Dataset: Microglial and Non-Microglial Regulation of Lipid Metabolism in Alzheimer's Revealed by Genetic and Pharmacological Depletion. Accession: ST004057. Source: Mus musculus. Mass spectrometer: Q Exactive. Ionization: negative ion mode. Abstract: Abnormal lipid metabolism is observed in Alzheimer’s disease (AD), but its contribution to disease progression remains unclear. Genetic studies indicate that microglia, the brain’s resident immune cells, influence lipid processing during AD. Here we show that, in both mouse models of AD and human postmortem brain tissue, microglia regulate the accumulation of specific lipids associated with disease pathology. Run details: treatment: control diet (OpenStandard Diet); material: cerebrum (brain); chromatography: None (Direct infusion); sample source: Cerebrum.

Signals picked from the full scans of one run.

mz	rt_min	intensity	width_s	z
655.440	0.20	1.5e5	3	-
876.428	0.20	1.4e5	6	2
726.438	0.20	1.4e5	6	-
708.945	0.20	1.4e5	6	-
710.443	0.20	1.3e5	6	-
974.922	0.20	1.3e5	4	-
774.937	0.20	1.2e5	6	-
924.927	0.20	1.2e5	4	-
641.425	0.20	1.2e5	5	-
859.427	0.20	1.1e5	11	2
950.921	0.20	1.0e5	10	-
809.430	0.20	1.0e5	4	-
959.420	0.20	9.0e4	4	-
568.955	0.20	8.5e4	3	-
560.278	0.20	8.3e4	6	-
940.925	0.20	8.1e4	5	-
893.428	0.20	7.9e4	6	-
638.542	0.20	7.9e4	6	-
599.305	0.20	7.4e4	4	-
892.425	0.20	6.7e4	6	-
572.351	0.20	6.6e4	5	-
623.523	0.20	6.5e4	5	-
807.933	0.20	6.1e4	21	-
844.945	0.20	6.1e4	12	-
651.554	0.20	5.8e4	38	-
916.920	0.20	5.6e4	5	-
645.347	0.20	5.5e4	4	-
571.311	0.20	5.2e4	4	-
975.420	0.21	5.5e4	4	-
742.442	0.22	5.4e4	13	-
558.334	0.24	5.8e4	26	-
833.927	0.28	1.2e5	3	-
701.943	0.28	9.4e4	7	-
665.570	0.28	8.5e4	5	-
801.433	0.28	7.0e4	8	-
623.596	0.28	6.3e4	14	-
942.421	0.28	6.2e4	12	-
792.438	0.28	5.1e4	5	-
637.539	0.29	1.5e5	5	-
917.925	0.29	8.0e4	4	-
649.278	0.29	5.1e4	5	-
595.492	0.29	7.3e4	7	-
651.628	0.29	6.1e4	7	-
643.553	0.29	5.4e4	5	-
976.782	0.29	5.3e4	5	-
760.485	0.29	5.3e4	3	-
585.326	0.31	6.6e4	22	-
941.802	0.32	1.3e5	5	-
933.920	0.32	8.5e4	7	-
748.522	0.32	7.5e4	7	-
711.365	0.32	7.3e4	5	-
757.384	0.32	6.8e4	15	-
812.539	0.32	5.6e4	6	-
634.335	0.32	5.2e4	18	-
567.461	0.33	7.4e4	13	-
656.444	0.35	5.6e4	23	-
708.946	0.36	1.1e5	5	-
810.436	0.36	5.6e4	12	-
737.994	0.40	6.6e4	7	-
812.539	0.40	5.7e4	7	-
725.491	0.40	5.6e4	6	-
727.373	0.41	1.5e5	10	-
627.409	0.41	7.1e4	34	-
748.521	0.43	7.8e4	9	-
726.369	0.44	3.9e5	32	-
697.487	0.44	1.0e5	7	-
629.373	0.44	1.0e5	10	-
623.295	0.44	7.8e4	15	-
692.444	0.47	5.6e4	12	-
575.442	0.56	6.7e4	17	-
719.397	0.56	6.5e4	25	-
658.380	0.57	1.1e5	27	-
727.507	0.57	6.0e4	16	-
659.548	0.58	1.0e5	26	-
812.540	0.58	7.0e4	6	-
748.484	0.58	6.2e4	16	-
708.934	0.60	6.3e4	6	-
812.540	0.65	5.9e4	7	-
777.158	0.66	7.0e4	8	-
552.956	0.67	5.7e4	17	-
719.200	0.69	3.0e5	5	1
625.952	0.71	7.9e4	17	-
833.551	0.72	6.3e4	16	-
572.307	0.76	1.3e6	17	-
812.540	0.76	7.8e4	5	-
600.954	0.76	5.5e4	20	-
768.437	0.76	5.5e4	10	-
633.948	0.76	5.2e4	13	-
550.957	0.81	5.4e4	6	-
859.931	0.84	7.0e4	12	-
860.589	0.85	5.9e4	15	-
791.937	0.88	1.0e5	9	-
926.424	0.88	5.8e4	17	-
795.548	0.89	1.5e5	19	-
720.516	0.89	8.9e4	39	1
609.287	0.89	7.1e4	3	-
581.273	0.89	5.4e4	5	-
812.541	0.97	7.0e4	13	-
833.514	1.03	1.1e5	5	-
573.310	1.04	4.2e5	5	-
763.508	1.04	9.4e4	28	-
586.495	1.04	5.6e4	7	-
942.805	1.04	7.4e4	7	-
756.380	1.05	1.6e5	5	-
748.520	1.05	8.2e4	7	1
713.993	1.05	5.3e4	4	-
792.542	1.05	5.2e4	7	-
812.539	1.06	1.1e5	5	-
773.993	1.06	6.7e4	7	-
812.538	1.13	6.0e4	3	-
822.525	1.13	5.3e4	15	-
725.490	1.14	7.0e4	4	-
808.511	1.15	8.6e4	5	-
701.943	1.16	5.3e4	5	-
892.927	1.22	1.4e5	29	-
602.325	1.24	5.5e4	3	-
751.503	1.25	5.1e4	4	-
751.001	1.29	8.0e4	3	-
812.540	1.29	7.9e4	2	-
723.476	1.29	7.5e4	2	-
650.940	1.29	6.8e4	6	-
727.001	1.29	6.4e4	13	-
577.453	1.29	6.0e4	7	-
750.933	1.33	1.1e5	5	1
574.313	1.33	1.0e5	5	-
739.506	1.33	7.9e4	5	-
708.935	1.33	5.8e4	9	-
800.542	1.33	5.2e4	5	-
812.539	1.37	5.7e4	3	-
761.491	1.38	1.1e5	5	-
825.546	1.38	1.1e5	5	-
816.530	1.38	9.5e4	5	1
813.546	1.38	6.5e4	5	-
805.577	1.38	5.5e4	12	-
866.501	1.38	5.4e4	3	-
748.474	1.38	5.3e4	18	-
857.466	1.39	1.1e5	8	-
814.559	1.39	8.1e4	5	-
812.540	1.44	7.3e4	4	-
751.503	1.44	5.5e4	11	-
841.932	1.45	6.7e4	19	-
974.784	1.45	1.1e5	23	-
824.934	1.45	6.6e4	4	-
767.540	1.46	1.6e5	15	-
790.550	1.46	1.3e5	4	-
878.494	1.46	1.1e5	23	-
905.618	1.46	6.6e4	4	-
762.999	1.46	5.4e4	9	-
874.930	1.46	5.1e4	10	-
837.534	1.47	1.9e5	35	-
717.938	1.47	1.0e5	4	-
772.985	1.47	6.1e4	13	-
996.971	1.47	6.0e4	4	-
699.494	1.47	5.7e4	15	-
728.557	1.47	5.1e4	10	-
722.450	1.48	1.0e5	5	-
812.539	1.48	7.5e4	6	-
850.926	1.48	7.0e4	8	-
909.422	1.48	5.5e4	10	-
585.451	1.48	5.2e4	9	-
743.439	1.53	7.0e4	10	-
775.545	1.55	1.2e5	70	-
812.537	1.55	7.2e4	7	-
710.444	1.57	6.1e4	14	-
887.552	1.59	4.9e5	60	-
747.515	1.59	3.0e5	70	-
811.529	1.59	3.0e5	44	-
839.560	1.59	2.9e5	35	-
773.530	1.59	9.4e4	15	-
975.918	1.59	8.2e4	13	-
806.544	1.59	8.0e4	4	-
821.514	1.59	5.9e4	7	-
770.526	1.59	5.8e4	18	-
722.512	1.59	6.3e4	19	-
858.468	1.59	6.2e4	19	-
844.560	1.59	5.5e4	19	-
747.977	1.61	7.2e4	18	2
786.526	1.62	7.3e5	35	-
883.531	1.62	6.4e5	44	-
744.479	1.62	3.4e5	70	-
760.510	1.62	2.8e5	35	-
710.430	1.62	2.5e5	60	-
791.538	1.62	2.4e5	15	-
774.542	1.62	2.0e5	4	-
909.546	1.62	1.5e5	15	-
674.482	1.62	9.5e4	4	-
748.523	1.62	9.3e4	7	-
724.985	1.62	8.4e4	16	1
773.491	1.62	8.2e4	9	-
833.551	1.62	8.2e4	4	-
769.499	1.62	7.7e4	15	-
765.524	1.62	7.5e4	4	-
812.539	1.62	7.1e4	9	-
723.494	1.62	6.9e4	4	-
805.518	1.62	6.3e4	19	-
659.383	1.66	5.4e4	15	-
796.540	1.69	9.0e4	19	1
867.928	1.69	7.2e4	20	-
797.530	1.69	7.2e4	19	-
641.945	1.69	7.0e4	3	-
776.557	1.69	5.2e4	4	-
735.978	1.72	8.9e4	6	-
884.534	1.73	3.1e5	8	-
881.515	1.73	1.2e5	20	-
708.945	1.73	6.0e4	4	-
632.327	1.73	5.8e4	35	-
673.479	1.73	1.5e5	8	-
745.483	1.73	1.5e5	8	-
748.521	1.73	1.0e5	18	-
726.541	1.73	8.8e4	46	-
907.635	1.73	7.2e4	7	-
724.483	1.74	1.1e5	6	-
609.286	1.77	6.4e4	3	-
679.436	1.79	2.6e6	70	-
686.474	1.79	9.9e5	60	-
766.536	1.79	3.3e5	60	-
628.369	1.79	2.6e5	14	-
746.510	1.79	1.9e5	35	-
749.492	1.79	1.6e5	8	-
761.513	1.79	1.3e5	3	-
736.985	1.79	1.1e5	2	-
865.499	1.79	9.0e4	12	-
688.480	1.79	8.6e4	8	-
741.940	1.79	8.0e4	5	-
812.541	1.79	7.9e4	6	-
887.475	1.79	7.6e4	3	-
774.525	1.79	7.1e4	3	-
792.542	1.79	6.6e4	8	-
673.392	1.79	5.3e4	8	-
658.947	1.82	8.5e4	10	-
850.521	1.82	5.5e4	36	-
784.546	1.86	6.8e4	10	-
812.540	1.86	6.2e4	5	-
600.254	1.87	8.8e4	12	1
751.000	1.88	9.3e4	18	-
791.937	1.88	6.2e4	5	-
982.839	1.88	5.6e4	15	-
760.985	1.89	7.4e4	5	-
723.978	1.91	6.4e4	13	-
748.523	1.92	9.2e4	5	-
748.474	1.92	7.9e4	14	-
776.435	1.92	6.1e4	12	-
809.515	1.92	5.8e4	14	-
728.009	1.93	6.7e4	30	-
700.525	1.95	5.4e4	7	-
879.497	1.96	6.3e4	12	-
650.940	1.96	5.7e4	11	-
736.483	1.98	9.5e4	12	-
834.526	1.99	7.6e6	44	1
678.432	1.99	6.7e6	70	-
885.546	1.99	3.2e6	70	1
708.435	1.99	9.9e5	70	1
778.511	1.99	9.8e5	60	-
789.545	1.99	9.1e5	35	-
810.526	1.99	6.4e5	35	-
680.438	1.99	6.2e5	70	-
687.477	1.99	3.9e5	60	-
718.464	1.99	3.3e5	14	-
787.529	1.99	3.1e5	12	1
591.401	1.99	2.8e5	44	-
619.413	1.99	2.6e5	2	-
882.526	1.99	2.0e5	36	-
762.505	1.99	1.9e5	20	-
750.542	1.99	1.3e5	35	1
960.932	1.99	1.3e5	36	1
737.994	1.99	1.2e5	20	2
625.941	1.99	1.2e5	2	-
761.491	1.99	1.1e5	20	-
878.600	1.99	1.1e5	38	-
859.521	1.99	1.0e5	38	-
629.372	1.99	9.6e4	12	-
748.985	1.99	9.4e4	12	-
764.521	1.99	9.0e4	20	-
808.547	1.99	9.0e4	24	-
812.541	1.99	9.0e4	7	-
772.525	1.99	8.3e4	20	-
863.562	1.99	8.3e4	13	-
910.550	1.99	8.2e4	12	-
817.576	1.99	7.5e4	15	-
942.805	1.99	7.2e4	20	-
810.942	1.99	6.2e4	12	-
812.536	2.04	7.7e4	7	-
776.557	2.04	5.7e4	9	-
888.555	2.08	1.0e5	26	-
771.391	2.08	6.1e4	23	-
827.455	2.08	5.7e4	13	-
680.954	2.08	5.6e4	15	-
726.499	2.09	7.1e4	59	2
876.427	2.09	5.3e4	21	-
788.541	2.14	1.9e6	26	-
693.468	2.14	1.4e6	70	1
888.620	2.14	7.4e5	60	1
838.557	2.14	5.7e5	25	-
779.515	2.14	4.2e5	60	-
790.534	2.14	4.1e5	46	-
858.518	2.14	3.4e5	38	-
794.544	2.14	3.2e5	70	-
602.316	2.14	2.5e5	25	-
824.542	2.14	2.2e5	56	-
619.915	2.14	2.1e5	24	-
832.511	2.14	1.9e5	60	-
860.939	2.14	1.5e5	38	-
600.510	2.14	1.4e5	7	-
906.631	2.14	1.3e5	38	-
737.491	2.14	1.3e5	24	-
904.615	2.14	1.3e5	38	-
681.441	2.14	9.6e4	26	-
681.471	2.14	9.0e4	14	1
735.476	2.14	8.6e4	25	-
788.972	2.14	8.6e4	9	-
879.603	2.14	7.1e4	6	-
841.930	2.14	6.9e4	19	-
778.556	2.14	6.8e4	22	-
772.483	2.14	6.2e4	29	-
842.587	2.14	5.1e4	15	-
807.498	2.14	5.5e4	25	-
578.272	2.15	5.6e5	9	1
608.283	2.15	2.2e5	4	1
769.531	2.15	7.9e4	29	-
822.576	2.15	7.7e4	27	-
840.528	2.15	7.6e4	36	1
581.273	2.15	6.4e4	4	-
721.519	2.15	5.4e4	12	-
921.847	2.16	1.3e5	49	-
748.521	2.17	1.2e5	30	-
812.539	2.17	7.7e4	9	-
860.589	2.17	5.7e4	8	-
857.515	2.18	7.0e5	70	-
816.573	2.18	1.6e5	60	-
761.993	2.18	1.1e5	19	-
891.640	2.18	9.9e4	25	-
848.541	2.21	3.3e5	26	-
701.510	2.21	1.4e5	25	-
862.605	2.21	8.6e4	38	-
593.448	2.21	6.7e4	14	-
719.467	2.21	1.4e5	25	-
805.576	2.21	5.9e4	19	-
975.918	2.24	8.5e4	25	-
812.539	2.24	8.3e4	5	-
747.477	2.25	7.4e4	16	-
802.557	2.25	6.6e4	24	-
749.993	2.28	1.4e5	10	-
812.538	2.29	7.0e4	9	-
759.476	2.29	5.8e4	10	-
708.942	2.29	5.6e4	9	-
720.857	2.29	5.5e4	40	-
894.941	2.29	5.2e4	10	-
832.547	2.30	1.2e5	26	-
736.985	2.31	9.4e4	10	-
739.001	2.32	1.0e5	19	-
750.497	2.33	1.4e5	17	-
938.830	2.33	1.3e5	10	-
727.507	2.33	9.4e4	12	-
620.416	2.33	9.3e4	16	-
760.484	2.33	9.2e4	5	-
780.516	2.33	9.1e4	10	-
723.454	2.33	5.9e4	8	-
859.930	2.33	5.5e4	17	-
734.469	2.33	5.2e4	6	-
675.938	2.34	1.3e5	10	-
820.510	2.34	1.0e5	10	-
711.435	2.35	1.1e5	24	-
735.978	2.35	8.0e4	25	-
650.940	2.35	5.2e4	17	-
849.544	2.36	1.7e5	67	-
768.528	2.37	1.5e5	70	-
592.404	2.37	9.7e4	10	-
886.603	2.37	7.4e4	38	-
970.936	2.39	2.1e5	38	-
702.513	2.39	6.0e4	23	-
868.948	2.39	5.3e4	10	-
840.562	2.40	8.6e4	10	-
742.536	2.40	6.3e4	10	-
725.993	2.40	5.9e4	25	-
812.541	2.41	7.6e4	6	-
748.483	2.42	9.9e4	30	-
600.510	2.46	8.9e4	4	-
736.985	2.46	8.2e4	7	-
724.985	2.46	8.0e4	7	-
975.918	2.46	6.9e4	7	-
747.477	2.46	6.3e4	4	-
824.933	2.46	5.8e4	6	-
812.539	2.48	7.8e4	6	-
806.544	2.52	7.1e4	5	-
760.985	2.52	6.4e4	7	-
905.619	2.52	5.9e4	7	-
739.000	2.53	1.2e5	4	-
751.001	2.53	7.9e4	5	-
610.449	2.53	7.8e4	2	-
988.840	2.53	7.7e4	10	-
727.001	2.53	6.7e4	5	-
876.933	2.58	1.0e5	3	-
806.495	2.58	9.9e4	3	-
804.515	2.58	9.1e4	3	-
863.562	2.58	7.6e4	3	-
728.009	2.58	7.0e4	9	-
814.558	2.58	6.9e4	3	-
809.934	2.58	6.4e4	3	-
776.558	2.58	5.3e4	4	-
809.550	2.58	5.1e4	3	-
